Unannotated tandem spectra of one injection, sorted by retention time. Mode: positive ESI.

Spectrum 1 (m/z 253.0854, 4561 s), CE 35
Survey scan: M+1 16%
150.9768:100 235.2515:23 238.1593:18 225.1971:15 217.1943:13 151.9441:11 129.0608:7 207.0371:5 197.2167:5

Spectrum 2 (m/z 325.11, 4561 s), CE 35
268.1747:100 269.1860:60 288.8520:17 307.1988:12

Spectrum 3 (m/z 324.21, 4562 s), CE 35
268.2216:100 212.0873:6

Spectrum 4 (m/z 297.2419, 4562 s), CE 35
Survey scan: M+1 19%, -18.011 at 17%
279.1758:100 239.2447:14 261.1262:11 243.2505:7 197.1680:7 169.0510:5 251.1135:4

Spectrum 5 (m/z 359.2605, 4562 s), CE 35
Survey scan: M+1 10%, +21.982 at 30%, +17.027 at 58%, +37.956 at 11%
342.2656:100 343.1382:37 311.2068:29 275.2573:27 341.2956:23 252.3029:19 293.2156:18 175.1594:15 193.1163:15 223.1700:15 235.2595:14 241.2407:14 211.2292:10 261.2515:10

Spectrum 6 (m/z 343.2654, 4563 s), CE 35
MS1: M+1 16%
325.2540:100

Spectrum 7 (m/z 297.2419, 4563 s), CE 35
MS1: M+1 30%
279.2798:100 239.2231:11 251.1051:8 197.1886:8

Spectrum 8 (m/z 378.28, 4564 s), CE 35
361.0587:100 360.0725:84 343.0943:46 197.9500:20 140.8407:16 159.0340:15 151.0781:14 289.2137:14 249.2291:14 147.1848:13 181.1444:12 346.9617:11 195.1513:11 168.9476:10

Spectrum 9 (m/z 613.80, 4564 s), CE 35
519.6159:100 588.9128:96 468.1863:85 582.2827:70 290.9930:64 596.6330:61 355.3308:57 561.8911:54 567.2341:54 455.1534:51 553.4965:48 546.4032:46 595.8127:46 576.8364:44

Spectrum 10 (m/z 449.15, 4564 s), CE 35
393.1820:100

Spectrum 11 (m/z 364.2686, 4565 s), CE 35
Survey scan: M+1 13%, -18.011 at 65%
346.0663:100 304.9410:51 347.2358:43 203.1057:16 295.2074:14 163.1292:8 219.1107:7 297.1695:6 137.1125:5 334.0706:5 117.1210:5 224.0761:4 130.9325:4 236.8190:4

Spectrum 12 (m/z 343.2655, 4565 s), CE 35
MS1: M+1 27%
325.3511:100 307.2442:5

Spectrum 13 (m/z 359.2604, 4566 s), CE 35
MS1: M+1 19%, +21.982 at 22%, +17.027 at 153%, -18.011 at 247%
342.2289:100 275.2943:14 293.2592:13 329.1792:12 252.2209:12 341.2934:12 193.1393:10 343.2540:9 325.1531:9 251.2872:8 235.2270:7 183.1201:7 310.7332:7 257.1774:6

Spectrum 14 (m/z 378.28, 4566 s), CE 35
361.0781:100 342.9382:41 319.1067:29 257.0963:16 356.1338:14

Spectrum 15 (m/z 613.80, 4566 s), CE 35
519.5842:100 556.4654:27 481.1320:22 596.2362:17 359.1327:16 595.1290:15 433.2352:14 356.2073:13 352.0534:10

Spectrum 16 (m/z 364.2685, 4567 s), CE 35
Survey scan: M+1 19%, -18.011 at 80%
346.3845:100 305.1720:68 347.2642:45 355.3066:15 127.0796:15 135.1810:14 162.9601:12 326.9246:12 267.0353:10 293.0740:10 236.1583:10 203.0896:9 279.0412:9 177.0912:9

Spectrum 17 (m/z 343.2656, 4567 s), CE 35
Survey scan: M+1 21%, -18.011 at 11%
325.3445:100

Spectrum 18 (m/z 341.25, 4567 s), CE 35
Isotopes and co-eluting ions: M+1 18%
323.2884:100 247.2886:7 161.0775:5 106.9437:4 149.1386:4

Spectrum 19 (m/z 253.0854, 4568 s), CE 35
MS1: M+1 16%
150.9409:100 236.0867:54 151.9946:39 238.2088:33 184.1123:18 225.0307:18 161.0260:17 218.0359:16 186.0630:16 213.1226:11 167.0390:10 152.8200:9 104.0013:9 141.1080:9

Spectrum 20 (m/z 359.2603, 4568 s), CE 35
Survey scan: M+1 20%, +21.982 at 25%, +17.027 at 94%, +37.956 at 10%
342.4158:100 221.1013:41 325.2877:36 343.0592:33 311.3784:26 251.2920:25 301.2944:22 293.3099:22 295.1608:20 324.2729:20 161.0427:20 165.1950:20 136.8435:19 211.1169:18

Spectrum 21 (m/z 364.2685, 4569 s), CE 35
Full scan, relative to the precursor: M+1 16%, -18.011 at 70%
346.2580:100 305.1127:78 347.3142:73 318.8803:16 134.9887:15 295.1135:14 181.1452:13 274.9680:11 203.0292:11 340.7578:11 187.0409:11 323.0272:11 131.0600:9 147.1335:9

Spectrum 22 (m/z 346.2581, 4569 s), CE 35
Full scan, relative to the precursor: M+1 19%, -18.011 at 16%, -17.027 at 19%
328.1689:100 275.2794:70 329.0446:48 293.2885:41 239.2774:25 178.9619:24 310.1961:24 221.1059:23 297.2368:20 241.2008:20 223.1241:19 253.0712:17 310.9773:16 197.0466:16

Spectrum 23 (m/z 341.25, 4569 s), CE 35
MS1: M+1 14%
323.2618:100 247.2841:5

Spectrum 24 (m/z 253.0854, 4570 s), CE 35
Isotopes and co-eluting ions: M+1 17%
235.9659:100 151.1398:79 151.8978:35 196.2353:31 238.1869:26 146.9741:26 207.2283:19 225.1971:19 128.9407:19 183.2092:17 122.8343:16 169.0697:14 213.1296:13 218.8410:11

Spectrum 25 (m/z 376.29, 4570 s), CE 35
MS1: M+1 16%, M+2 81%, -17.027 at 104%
341.2691:100 319.1138:86 359.2562:70 344.3741:56 327.0225:38 360.4128:27 199.1670:16 214.1273:15 249.2622:14 345.1593:13 130.8317:12 263.2971:11 309.1724:11 227.1812:9

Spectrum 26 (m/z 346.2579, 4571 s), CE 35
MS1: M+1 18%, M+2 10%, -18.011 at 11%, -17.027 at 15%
275.2561:100 293.2383:96 328.1343:81 253.2319:57 310.9219:50 310.1845:40 241.1513:36 328.9579:32 221.1366:25 337.4105:21 210.9077:21 329.8747:19 296.8750:16 137.1114:16

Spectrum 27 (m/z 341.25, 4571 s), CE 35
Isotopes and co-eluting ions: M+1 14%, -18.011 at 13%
323.3815:100 247.1189:9 305.1945:7 121.0271:6 299.1741:5

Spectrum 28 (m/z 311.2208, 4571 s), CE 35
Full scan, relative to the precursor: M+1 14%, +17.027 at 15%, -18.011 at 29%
293.2145:100 275.2603:8 253.1848:8

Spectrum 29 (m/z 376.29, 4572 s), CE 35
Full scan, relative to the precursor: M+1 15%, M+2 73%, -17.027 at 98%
319.1276:100 358.9963:66 361.0688:58 341.3077:36 320.2198:33 358.2006:29 367.1079:18 327.2197:17 242.9748:16 165.0108:14 286.9745:14 305.3284:11 346.1584:10 329.2970:9

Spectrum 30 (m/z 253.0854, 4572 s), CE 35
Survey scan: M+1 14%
151.0851:100 236.1513:45 238.2179:23 235.1951:22 152.1460:17 225.1962:12 217.2111:10 212.1637:9 128.9177:9 211.2088:8 239.2427:6 240.1028:6 121.0693:5 171.1195:5

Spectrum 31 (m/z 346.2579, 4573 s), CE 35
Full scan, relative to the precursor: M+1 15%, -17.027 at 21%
328.3004:100 275.3116:69 293.2752:60 327.6816:23 236.2196:17 241.1544:17 235.2559:14 141.1737:14 251.3141:14 252.7406:13 155.0464:13 329.0732:12 256.8535:11 269.2766:11

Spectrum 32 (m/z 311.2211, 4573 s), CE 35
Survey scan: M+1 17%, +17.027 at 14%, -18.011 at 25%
293.1265:100 275.2922:17 253.0150:9

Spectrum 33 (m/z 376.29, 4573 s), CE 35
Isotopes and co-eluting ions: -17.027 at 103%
341.1915:100 359.2402:87 319.1360:86 346.3383:57 277.1688:52 320.3045:36 326.9334:32 358.3141:32 360.0891:21 304.3435:21 243.2303:17 276.2137:16 241.0710:11 195.1148:10

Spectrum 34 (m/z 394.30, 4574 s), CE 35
353.1705:100 184.9485:68 376.2483:51 256.9324:43 298.1878:23 349.3369:16 377.4542:16

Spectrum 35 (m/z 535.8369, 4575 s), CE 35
446.2650:100 452.8694:74 443.4065:68 518.3822:55 395.2582:50

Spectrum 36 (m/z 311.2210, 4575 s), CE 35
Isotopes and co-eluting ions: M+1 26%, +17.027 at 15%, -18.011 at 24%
293.2378:100 253.0044:10 210.9578:5

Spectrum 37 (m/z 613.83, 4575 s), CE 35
527.2958:100 596.3233:98

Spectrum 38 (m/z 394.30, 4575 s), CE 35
376.7321:100 377.3366:33 307.3099:28 234.1337:21 196.1734:16 339.3087:15 123.0035:10

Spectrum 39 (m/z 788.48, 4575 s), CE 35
771.2115:100 727.2993:33 269.2863:22 403.1596:17 401.1490:9 728.2814:7 638.9783:7 444.7925:7 672.6003:6 353.2832:4 398.3737:4 529.3839:4

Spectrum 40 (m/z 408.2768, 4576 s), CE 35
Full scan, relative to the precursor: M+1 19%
390.2130:100 390.8876:68 359.0454:68 281.0806:50 265.2705:47 323.3713:37 303.9106:31 148.8359:27 329.3972:25 198.9513:23 336.2672:16 313.0667:16 370.1939:15 279.3211:11

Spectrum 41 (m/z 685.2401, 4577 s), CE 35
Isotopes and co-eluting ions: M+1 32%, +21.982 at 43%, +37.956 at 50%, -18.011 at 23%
666.7967:100 571.3223:35 555.2632:29 483.5359:27 654.0657:21 371.3619:21 369.1016:16 416.2646:15 353.2549:12 396.8054:9 505.6887:9 525.2306:7 349.7569:6 667.9085:5

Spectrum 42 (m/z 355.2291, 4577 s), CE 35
337.2545:100 313.9181:26 313.2955:6 225.0727:5 211.0603:5 309.2578:5 332.1724:5

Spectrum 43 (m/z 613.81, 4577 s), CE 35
596.3271:100 555.6678:53 486.1213:48 523.5732:44 515.2952:37 567.0698:37 467.4004:31 611.4931:27 365.3191:26 578.2228:26 521.4591:25 595.1636:25 423.1917:18 577.1946:8

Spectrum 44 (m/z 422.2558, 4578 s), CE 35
387.0259:100 265.2696:81 355.2631:75 247.1963:75 405.3122:55 278.9590:50 243.2605:50 372.6516:49 240.9368:46 373.3591:45 221.1278:41 351.2003:40 283.1925:38 261.2537:34

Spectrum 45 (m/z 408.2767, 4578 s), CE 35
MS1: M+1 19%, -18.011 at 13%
389.7281:100 297.2242:83 337.2283:60 354.7038:49 283.0091:37 258.8583:29 288.2616:19 229.1273:19 323.1570:15 363.2792:14 265.2876:14 285.7600:14 356.8711:13 275.9109:8

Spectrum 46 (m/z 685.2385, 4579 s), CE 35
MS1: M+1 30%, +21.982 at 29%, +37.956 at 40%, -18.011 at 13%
616.7994:100

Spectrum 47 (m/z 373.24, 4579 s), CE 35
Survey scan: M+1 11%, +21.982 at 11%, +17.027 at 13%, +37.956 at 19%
355.3335:100 279.1339:55 281.0918:34 337.1574:22 327.3221:19 276.9406:15 265.1458:15 337.7740:13 271.2756:12 263.1318:12 213.1093:10 251.0159:10 254.0665:9 244.9587:8

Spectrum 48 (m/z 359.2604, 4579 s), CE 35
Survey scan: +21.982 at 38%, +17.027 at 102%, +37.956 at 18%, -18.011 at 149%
341.2427:100 323.3405:14 250.7983:9 265.2093:8 313.1150:5

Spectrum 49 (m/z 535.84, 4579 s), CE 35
388.3329:100 518.4472:57 490.1722:52 502.9556:38 458.4203:29 435.4730:23

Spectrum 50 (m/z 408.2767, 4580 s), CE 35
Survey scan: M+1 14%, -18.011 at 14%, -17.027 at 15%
341.2478:100 389.8806:53 337.2079:43 243.2815:41 354.8358:22 297.3156:21 169.0085:21 247.2368:20 244.2288:19 349.2726:13 391.3585:12 223.0624:12 200.9520:11 366.0256:11

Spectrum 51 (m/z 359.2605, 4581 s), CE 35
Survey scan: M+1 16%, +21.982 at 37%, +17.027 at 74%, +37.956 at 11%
341.3382:100 251.1931:19 269.2637:7 265.3189:6

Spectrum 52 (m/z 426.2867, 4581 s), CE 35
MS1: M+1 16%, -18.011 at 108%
296.0134:100 408.2495:88 239.3011:66 307.1758:54 169.1194:51 399.2212:39

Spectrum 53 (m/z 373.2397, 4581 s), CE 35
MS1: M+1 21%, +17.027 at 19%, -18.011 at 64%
355.0849:100 281.3229:17 354.2628:13 279.3415:12 243.1906:11 261.1528:11 218.7908:10 337.3491:9 114.9830:8 251.1571:6 109.0902:5

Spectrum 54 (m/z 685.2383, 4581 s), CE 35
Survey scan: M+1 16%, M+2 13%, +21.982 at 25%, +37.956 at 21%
666.2915:100 631.2587:74 641.4517:49 644.1030:48 457.4860:40 667.4572:38 455.4231:37 649.1150:24

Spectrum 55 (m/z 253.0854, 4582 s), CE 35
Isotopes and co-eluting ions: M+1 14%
151.0192:100 235.2563:44 238.1621:30 196.9845:28 217.1269:16 225.1090:15 251.0688:13 152.1159:12 129.0364:11 222.2215:7 81.0270:7 226.1624:6 175.0296:6 239.0270:5

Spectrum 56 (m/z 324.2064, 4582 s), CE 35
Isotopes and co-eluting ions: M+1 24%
268.1825:100

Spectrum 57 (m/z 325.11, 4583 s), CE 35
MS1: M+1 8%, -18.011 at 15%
268.1508:100 269.2450:77 307.2462:38 288.7731:26 270.8896:7 258.9935:5 211.7632:5 212.8938:5 251.2159:4

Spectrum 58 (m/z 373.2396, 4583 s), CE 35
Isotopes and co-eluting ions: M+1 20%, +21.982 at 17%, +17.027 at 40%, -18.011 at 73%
355.4315:100 354.8268:85 279.3297:50 261.2161:29 189.0818:23 281.1467:22 185.1945:21 313.1176:18 196.9756:14 213.1076:14 353.0177:13 339.1461:13 363.8591:12 285.1856:12

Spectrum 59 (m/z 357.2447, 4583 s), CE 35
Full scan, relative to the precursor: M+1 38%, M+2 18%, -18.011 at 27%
341.3108:100 250.8615:12 310.3828:5 313.1998:5 324.2912:4

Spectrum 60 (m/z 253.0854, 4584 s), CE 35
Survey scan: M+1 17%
150.9905:100 235.1665:92 225.2401:25 238.2177:25 151.9752:20 167.0783:14 155.1064:10 211.1403:9 217.0820:6 157.1408:6 205.1230:6 184.9521:4 206.8995:4

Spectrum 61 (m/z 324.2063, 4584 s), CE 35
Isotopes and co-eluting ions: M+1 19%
268.1725:100

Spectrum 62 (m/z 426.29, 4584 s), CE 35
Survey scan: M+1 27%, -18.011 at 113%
408.0486:100 406.2924:49 364.1768:29 307.6979:28 225.2547:26 384.7387:25 316.1449:25

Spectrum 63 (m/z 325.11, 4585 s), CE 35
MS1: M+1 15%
268.1407:100 269.1555:67 288.8562:17 307.2658:16 213.0845:4

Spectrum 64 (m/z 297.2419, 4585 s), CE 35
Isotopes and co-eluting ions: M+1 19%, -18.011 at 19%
279.2025:100 239.0947:7 252.9732:5 197.2452:5

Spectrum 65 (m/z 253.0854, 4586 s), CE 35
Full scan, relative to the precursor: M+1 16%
151.0007:100 235.0918:49 238.1230:28 217.0753:20 225.1052:16 128.9081:15 197.0446:8 186.2276:7 211.0607:7 154.9000:6 185.0013:6

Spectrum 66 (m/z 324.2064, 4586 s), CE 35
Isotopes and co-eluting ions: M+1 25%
268.2098:100 212.0534:5

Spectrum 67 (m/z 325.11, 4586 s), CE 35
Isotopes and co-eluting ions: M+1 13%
269.2249:100 268.1187:30 288.9568:20 307.0908:15 279.1003:8 271.0166:4

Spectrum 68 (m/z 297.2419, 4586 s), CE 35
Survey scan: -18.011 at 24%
279.2146:100 239.1420:6 197.1191:4 261.2534:4

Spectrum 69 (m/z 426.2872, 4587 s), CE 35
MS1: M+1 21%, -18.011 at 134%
408.3219:100 416.5026:40 411.8211:37 256.9660:30 409.4880:28 407.4280:23 377.8746:20 237.1720:17 341.3818:16 386.0527:15 336.3903:12 373.0960:11 142.8125:10 299.8946:9

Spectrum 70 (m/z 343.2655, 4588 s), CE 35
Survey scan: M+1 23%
325.3381:100

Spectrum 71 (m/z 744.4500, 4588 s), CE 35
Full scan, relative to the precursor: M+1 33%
727.2975:100 627.1541:25 353.4109:10 526.7803:7 263.0073:6 683.2271:6 381.3610:5

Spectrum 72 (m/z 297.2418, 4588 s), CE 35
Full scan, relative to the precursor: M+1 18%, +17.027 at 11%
279.2046:100 261.2861:9 239.0880:8 197.0903:6

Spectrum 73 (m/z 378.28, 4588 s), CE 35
360.9255:100 359.9919:45 342.7915:25 199.0512:19 149.1098:17 241.0574:17 168.8748:13 126.9810:13 184.8142:12 289.3427:11 369.1799:9 125.1277:9 358.9975:8 163.0441:8

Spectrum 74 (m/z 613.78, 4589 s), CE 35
595.3731:100 540.2302:96 433.2958:68 525.2151:55 599.2535:53 560.2654:50 569.4036:40 476.3830:35 526.0403:30 186.0601:28 514.3171:26 409.2064:22

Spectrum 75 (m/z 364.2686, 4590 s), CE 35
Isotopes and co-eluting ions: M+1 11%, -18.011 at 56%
346.1656:100 347.2739:95 193.1274:34 104.9765:27 305.1254:27 133.0919:24 298.3028:24 196.9929:23 295.0990:22 328.1315:20 241.0426:12 265.7535:10 106.8593:9 139.0982:7

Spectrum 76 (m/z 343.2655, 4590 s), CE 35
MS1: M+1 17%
325.2725:100

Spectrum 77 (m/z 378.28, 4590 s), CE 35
360.1398:100 361.0616:76 144.9854:35 342.4219:18 343.3120:16 270.2627:14 329.2374:13 319.1626:13 227.9891:10 288.8728:10 219.0123:9 216.9365:9 348.2311:8 153.1099:8

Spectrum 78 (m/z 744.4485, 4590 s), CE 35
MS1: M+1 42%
727.3004:100 507.4064:11 269.2988:10 639.2120:10 658.0438:8 623.2246:6 225.1924:5 374.1611:5

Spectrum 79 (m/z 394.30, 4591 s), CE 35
376.1116:100 377.2243:90 341.2437:50 335.2377:18 344.8831:17 243.0013:13 291.3228:10 201.2448:7 327.2513:6

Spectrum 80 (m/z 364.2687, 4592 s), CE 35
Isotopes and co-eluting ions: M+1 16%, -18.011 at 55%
305.1299:100 346.1079:74 347.1647:54 277.1772:30 328.1122:23 219.1526:22 355.2206:21 188.0741:12 333.3346:11 154.9674:11 308.0940:10 159.1569:9 250.9212:9 134.8293:8

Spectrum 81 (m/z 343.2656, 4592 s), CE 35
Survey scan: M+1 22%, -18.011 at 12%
325.3820:100

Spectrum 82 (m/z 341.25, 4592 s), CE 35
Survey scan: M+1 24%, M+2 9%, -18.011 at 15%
323.2977:100 305.3697:4

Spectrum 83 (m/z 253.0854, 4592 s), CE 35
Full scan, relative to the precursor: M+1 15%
151.0576:100 152.0340:62 235.1874:50 236.2263:38 212.8335:33 237.0775:28 182.9609:25 226.1321:24 195.1173:24 218.1775:23 193.0956:22 189.9452:21 211.1794:21 160.9881:16

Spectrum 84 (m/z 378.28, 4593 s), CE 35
360.1027:100 361.1597:46 342.8372:34 322.2902:17 146.9141:16 220.2567:16 228.0150:16 181.1366:16 347.1189:14 267.0905:14 347.8963:14 270.1874:14 213.1155:13 288.7446:13

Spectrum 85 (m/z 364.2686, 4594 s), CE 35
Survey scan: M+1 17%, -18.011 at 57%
346.0354:100 305.0425:56 347.0070:29 223.1798:23 135.0008:20 320.0023:18 203.2070:15 165.0476:14 328.9397:13 199.2039:11 321.0430:10 241.1343:9 151.0937:8 157.8294:8

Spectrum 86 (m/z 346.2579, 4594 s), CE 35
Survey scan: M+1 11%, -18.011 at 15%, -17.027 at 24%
295.1434:100 188.1464:59 328.7143:57 325.7422:57 251.2709:49 241.0525:49 293.3518:42 300.2271:30 283.0167:25 179.0024:24 310.0498:21 193.1259:20 261.2656:19 234.8838:15

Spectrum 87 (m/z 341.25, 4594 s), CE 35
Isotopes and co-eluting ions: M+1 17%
323.3472:100 305.3127:6

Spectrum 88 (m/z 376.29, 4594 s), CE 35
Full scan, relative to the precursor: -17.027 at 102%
341.3526:100 327.2591:92 319.2202:77 358.3966:54 320.2283:47 234.0467:36 263.1833:33 359.3333:27 240.9113:21 362.1945:13 309.1711:9 240.0466:8 345.0984:7 332.3969:7

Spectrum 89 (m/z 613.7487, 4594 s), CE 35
568.2022:100 594.5945:86 582.4358:80 477.2549:66 322.3031:52 484.4434:50 539.6724:40 567.4525:37 252.0511:24 535.2394:19

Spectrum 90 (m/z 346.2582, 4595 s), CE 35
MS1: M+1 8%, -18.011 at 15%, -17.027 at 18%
328.3340:100 310.3127:94 275.2953:73 329.1981:65 293.1863:52 297.0571:42 183.0517:35 235.1404:32 241.1915:21 193.0788:21 207.7724:19 154.9749:18 261.2511:18 109.1430:15

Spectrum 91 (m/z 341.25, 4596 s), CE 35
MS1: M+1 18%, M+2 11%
323.3546:100 295.3013:4

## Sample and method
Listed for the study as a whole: food metagenome, blank sample
Mass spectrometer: LTQ-FT (Thermo Fisher Scientific)
Run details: organism: food metagenome; food: Liquid milk
Data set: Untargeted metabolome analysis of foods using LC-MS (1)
